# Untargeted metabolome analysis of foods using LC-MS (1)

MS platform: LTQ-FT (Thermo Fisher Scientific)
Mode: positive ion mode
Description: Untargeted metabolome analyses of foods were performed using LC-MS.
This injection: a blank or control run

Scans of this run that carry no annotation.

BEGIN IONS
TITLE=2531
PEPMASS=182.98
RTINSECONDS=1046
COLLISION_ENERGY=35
159.79 3
141.92 100
END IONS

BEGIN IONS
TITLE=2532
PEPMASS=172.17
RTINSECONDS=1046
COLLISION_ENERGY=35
154.95 15
139.12 32
130.96 100
126.05 19
125.08 12
END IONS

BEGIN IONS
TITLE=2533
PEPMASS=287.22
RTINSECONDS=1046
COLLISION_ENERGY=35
270.06 26
269.01 100
263.82 21
259.52 12
257.23 18
251.00 12
246.03 61
242.84 42
242.07 25
231.05 12
225.05 32
223.17 12
211.25 17
199.05 33
190.97 15
187.00 17
175.98 15
174.86 36
165.13 14
162.98 24
152.72 19
110.86 11
END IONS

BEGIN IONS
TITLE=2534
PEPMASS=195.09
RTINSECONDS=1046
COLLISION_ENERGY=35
177.04 56
153.92 16
138.96 4
138.05 100
133.03 12
126.83 2
115.36 3
100.07 4
88.73 16
END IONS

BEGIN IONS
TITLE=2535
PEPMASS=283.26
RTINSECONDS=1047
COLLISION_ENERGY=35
265.22 100
247.27 51
241.96 7
241.17 14
237.23 9
224.94 10
221.12 3
213.27 12
199.09 11
177.00 22
165.19 3
163.18 21
151.22 4
149.05 14
145.00 8
137.34 3
135.12 16
133.12 23
121.08 6
109.07 11
94.59 6
89.02 9
END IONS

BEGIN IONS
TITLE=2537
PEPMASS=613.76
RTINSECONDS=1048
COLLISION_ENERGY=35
585.25 100
535.31 32
489.56 41
267.81 81
END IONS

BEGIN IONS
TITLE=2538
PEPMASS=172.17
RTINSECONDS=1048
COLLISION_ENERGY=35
154.11 4
149.83 3
148.96 3
144.13 5
130.87 100
127.91 3
126.10 8
115.67 2
112.30 3
END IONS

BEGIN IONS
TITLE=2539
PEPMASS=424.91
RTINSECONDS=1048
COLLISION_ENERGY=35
409.01 95
407.29 100
333.20 86
297.42 84
262.29 46
END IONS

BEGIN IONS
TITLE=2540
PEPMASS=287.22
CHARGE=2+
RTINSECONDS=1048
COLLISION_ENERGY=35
417.75 100
287.46 22
269.06 62
259.36 53
251.77 25
231.24 32
224.88 37
213.13 15
149.00 14
END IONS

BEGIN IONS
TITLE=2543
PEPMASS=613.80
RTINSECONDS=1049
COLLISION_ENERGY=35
590.91 100
556.21 29
482.11 26
455.39 15
415.08 24
291.69 17
220.73 20
199.00 35
END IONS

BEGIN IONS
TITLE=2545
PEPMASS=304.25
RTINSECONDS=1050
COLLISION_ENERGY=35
287.01 59
286.31 45
280.72 4
264.06 75
262.87 100
258.79 11
230.32 34
198.91 6
END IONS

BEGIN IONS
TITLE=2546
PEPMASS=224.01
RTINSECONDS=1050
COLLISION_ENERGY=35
222.31 9
208.05 23
207.09 36
206.23 7
204.02 10
182.96 100
182.30 17
177.10 6
165.22 4
140.11 9
END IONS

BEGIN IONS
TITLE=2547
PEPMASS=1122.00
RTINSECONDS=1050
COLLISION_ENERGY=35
1122.11 60
990.62 61
989.95 100
879.10 19
878.05 22
766.12 9
677.94 75
END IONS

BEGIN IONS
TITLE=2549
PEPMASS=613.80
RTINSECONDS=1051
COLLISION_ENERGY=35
596.27 100
END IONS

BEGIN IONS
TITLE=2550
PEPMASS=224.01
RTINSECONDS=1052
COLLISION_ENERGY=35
208.18 21
207.00 80
206.13 24
203.08 11
200.73 7
198.96 6
182.85 100
179.94 2
178.02 7
167.61 4
149.00 2
121.20 8
117.94 3
END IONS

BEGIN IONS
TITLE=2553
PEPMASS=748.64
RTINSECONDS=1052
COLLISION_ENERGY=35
721.45 100
720.76 70
384.77 67
END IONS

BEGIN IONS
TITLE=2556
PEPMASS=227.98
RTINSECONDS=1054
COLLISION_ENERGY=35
209.94 8
186.89 100
172.93 3
170.15 3
END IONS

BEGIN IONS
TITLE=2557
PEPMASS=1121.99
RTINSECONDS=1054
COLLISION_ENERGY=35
1122.06 23
990.16 100
970.75 30
890.88 65
890.04 47
878.15 19
858.02 8
END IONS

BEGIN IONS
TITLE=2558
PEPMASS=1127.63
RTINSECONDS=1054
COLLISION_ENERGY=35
683.42 19
322.49 100
END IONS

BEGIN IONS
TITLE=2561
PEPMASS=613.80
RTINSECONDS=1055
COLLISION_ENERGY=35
489.65 100
END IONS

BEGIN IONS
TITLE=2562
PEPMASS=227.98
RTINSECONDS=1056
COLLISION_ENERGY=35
210.18 5
204.66 5
186.95 100
113.03 7
102.08 5
82.09 4
END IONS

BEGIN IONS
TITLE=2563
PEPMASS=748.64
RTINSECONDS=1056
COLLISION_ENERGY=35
713.96 100
END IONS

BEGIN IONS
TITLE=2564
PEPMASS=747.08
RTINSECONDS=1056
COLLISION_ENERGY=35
747.45 87
651.25 100
END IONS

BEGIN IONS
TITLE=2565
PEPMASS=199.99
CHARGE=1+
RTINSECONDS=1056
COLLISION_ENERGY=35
181.92 10
158.93 100
157.16 5
122.11 6
115.17 8
109.05 3
END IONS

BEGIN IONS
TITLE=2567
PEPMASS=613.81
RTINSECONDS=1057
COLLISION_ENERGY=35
584.52 100
473.11 24
338.32 19
END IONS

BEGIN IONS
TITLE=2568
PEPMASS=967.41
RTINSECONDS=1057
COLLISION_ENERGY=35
387.58 100
END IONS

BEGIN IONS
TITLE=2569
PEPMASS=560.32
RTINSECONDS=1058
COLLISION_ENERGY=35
513.67 19
197.24 100
END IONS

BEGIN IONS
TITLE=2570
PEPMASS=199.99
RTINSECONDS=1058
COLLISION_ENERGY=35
182.05 10
176.92 5
158.91 100
67.86 3
END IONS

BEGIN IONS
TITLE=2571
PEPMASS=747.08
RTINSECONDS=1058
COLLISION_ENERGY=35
648.54 43
637.23 100
END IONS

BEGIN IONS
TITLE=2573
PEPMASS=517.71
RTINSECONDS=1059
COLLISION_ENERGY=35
499.50 69
267.29 100
190.73 71
END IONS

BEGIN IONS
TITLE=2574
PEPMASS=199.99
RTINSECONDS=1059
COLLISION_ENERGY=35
158.88 100
78.84 2
71.97 2
END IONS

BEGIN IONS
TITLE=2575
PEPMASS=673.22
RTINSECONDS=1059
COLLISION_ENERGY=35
673.56 42
626.88 69
614.18 94
592.75 100
END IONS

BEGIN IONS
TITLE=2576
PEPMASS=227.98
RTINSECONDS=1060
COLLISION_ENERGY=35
209.98 5
206.96 20
190.36 7
186.90 100
169.91 2
169.04 3
150.37 2
95.13 10
END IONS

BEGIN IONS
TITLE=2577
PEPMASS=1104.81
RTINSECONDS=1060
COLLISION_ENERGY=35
686.75 100
END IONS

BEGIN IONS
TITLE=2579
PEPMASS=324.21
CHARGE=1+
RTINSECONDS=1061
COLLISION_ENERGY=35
268.21 100
212.17 6
END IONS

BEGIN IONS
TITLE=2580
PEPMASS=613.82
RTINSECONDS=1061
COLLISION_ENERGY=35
604.57 51
487.37 100
327.39 44
END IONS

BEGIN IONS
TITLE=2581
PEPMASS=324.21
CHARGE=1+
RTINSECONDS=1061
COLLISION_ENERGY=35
307.36 11
279.66 7
269.20 100
268.28 15
223.14 13
102.99 2
END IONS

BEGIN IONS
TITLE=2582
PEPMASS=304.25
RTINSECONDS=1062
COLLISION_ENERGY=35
286.93 100
286.21 33
263.13 33
260.05 10
245.02 17
199.20 14
END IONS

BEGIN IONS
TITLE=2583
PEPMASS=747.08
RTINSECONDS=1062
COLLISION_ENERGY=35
719.02 25
269.09 25
246.55 100
END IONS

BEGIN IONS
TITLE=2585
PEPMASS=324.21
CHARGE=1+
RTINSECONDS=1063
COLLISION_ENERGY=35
268.21 100
212.06 6
END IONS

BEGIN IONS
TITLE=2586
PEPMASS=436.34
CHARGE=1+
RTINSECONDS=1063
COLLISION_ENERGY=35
417.84 12
394.38 2
391.02 100
371.04 4
260.08 6
END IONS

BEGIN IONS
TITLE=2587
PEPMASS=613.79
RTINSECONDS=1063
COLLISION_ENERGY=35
596.70 31
596.07 18
595.44 18
586.09 100
572.90 16
567.77 43
455.37 27
402.92 8
END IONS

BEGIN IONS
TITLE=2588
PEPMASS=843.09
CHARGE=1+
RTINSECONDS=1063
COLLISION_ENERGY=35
834.80 100
432.04 66
END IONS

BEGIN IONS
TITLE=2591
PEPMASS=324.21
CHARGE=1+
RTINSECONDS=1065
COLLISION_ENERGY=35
278.97 3
268.15 100
212.08 3
END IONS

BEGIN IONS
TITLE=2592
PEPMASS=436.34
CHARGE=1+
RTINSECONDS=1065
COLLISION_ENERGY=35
418.07 4
391.13 100
356.19 5
END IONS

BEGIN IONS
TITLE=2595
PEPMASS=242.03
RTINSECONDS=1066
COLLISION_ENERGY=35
224.23 11
222.76 6
210.49 3
200.84 100
163.02 3
135.63 6
126.25 2
98.15 5
END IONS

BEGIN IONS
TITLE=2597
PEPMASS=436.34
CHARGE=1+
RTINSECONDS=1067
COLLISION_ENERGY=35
413.48 8
391.63 4
390.97 100
260.95 4
257.13 3
END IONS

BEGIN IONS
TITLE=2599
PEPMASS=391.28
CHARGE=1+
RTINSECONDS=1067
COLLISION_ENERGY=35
374.89 31
279.21 41
261.91 52
148.88 100
120.58 41
111.88 17
END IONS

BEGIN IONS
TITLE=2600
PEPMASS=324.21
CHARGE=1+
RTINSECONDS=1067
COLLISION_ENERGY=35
309.45 2
307.23 2
269.22 100
268.15 23
213.13 3
END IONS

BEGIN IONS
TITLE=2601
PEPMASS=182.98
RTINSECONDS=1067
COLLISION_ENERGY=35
159.68 3
141.83 100
END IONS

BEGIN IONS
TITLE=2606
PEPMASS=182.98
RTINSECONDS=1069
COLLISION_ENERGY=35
141.91 100
END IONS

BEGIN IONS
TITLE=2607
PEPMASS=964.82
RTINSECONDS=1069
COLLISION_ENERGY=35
947.01 26
853.00 100
END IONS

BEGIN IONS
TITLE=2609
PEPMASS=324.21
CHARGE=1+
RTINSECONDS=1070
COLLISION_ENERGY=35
309.48 5
269.26 100
268.28 17
113.32 2
END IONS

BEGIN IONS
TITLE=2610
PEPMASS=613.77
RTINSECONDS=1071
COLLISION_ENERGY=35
582.51 65
568.15 85
565.99 53
554.94 100
473.28 18
467.50 99
327.04 65
END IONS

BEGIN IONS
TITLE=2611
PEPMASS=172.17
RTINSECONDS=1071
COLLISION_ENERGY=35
155.01 9
153.85 25
136.07 5
130.93 100
126.00 4
113.02 6
93.88 3
88.84 3
END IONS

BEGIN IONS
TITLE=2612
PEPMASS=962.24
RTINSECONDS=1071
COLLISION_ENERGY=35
915.91 75
787.18 80
665.77 60
346.66 100
END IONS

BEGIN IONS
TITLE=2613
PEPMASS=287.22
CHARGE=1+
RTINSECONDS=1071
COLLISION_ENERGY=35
278.81 100
269.14 39
260.93 33
246.04 80
243.23 74
224.91 56
223.02 58
174.86 62
162.94 55
151.05 43
END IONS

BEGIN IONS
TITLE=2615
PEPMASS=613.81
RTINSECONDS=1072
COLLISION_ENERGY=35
594.84 100
593.62 77
570.46 31
555.84 53
END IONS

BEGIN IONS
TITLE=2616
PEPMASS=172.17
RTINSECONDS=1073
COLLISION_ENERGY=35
154.98 4
154.15 66
149.13 3
130.83 100
113.10 18
71.01 8
END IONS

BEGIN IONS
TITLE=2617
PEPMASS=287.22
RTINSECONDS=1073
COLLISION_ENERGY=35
270.28 16
269.25 100
263.28 52
259.24 21
251.54 10
245.21 24
243.18 17
225.08 17
198.85 41
146.09 10
110.80 9
94.75 9
END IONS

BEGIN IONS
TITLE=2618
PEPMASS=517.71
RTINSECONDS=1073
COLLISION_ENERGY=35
465.87 28
282.97 100
263.16 13
196.16 26
END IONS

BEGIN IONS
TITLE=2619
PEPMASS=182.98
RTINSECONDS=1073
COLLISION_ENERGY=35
159.83 4
141.90 100
END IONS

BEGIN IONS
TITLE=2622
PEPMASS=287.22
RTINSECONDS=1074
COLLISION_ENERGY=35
269.25 100
254.95 42
246.00 27
225.28 47
223.24 80
124.90 22
END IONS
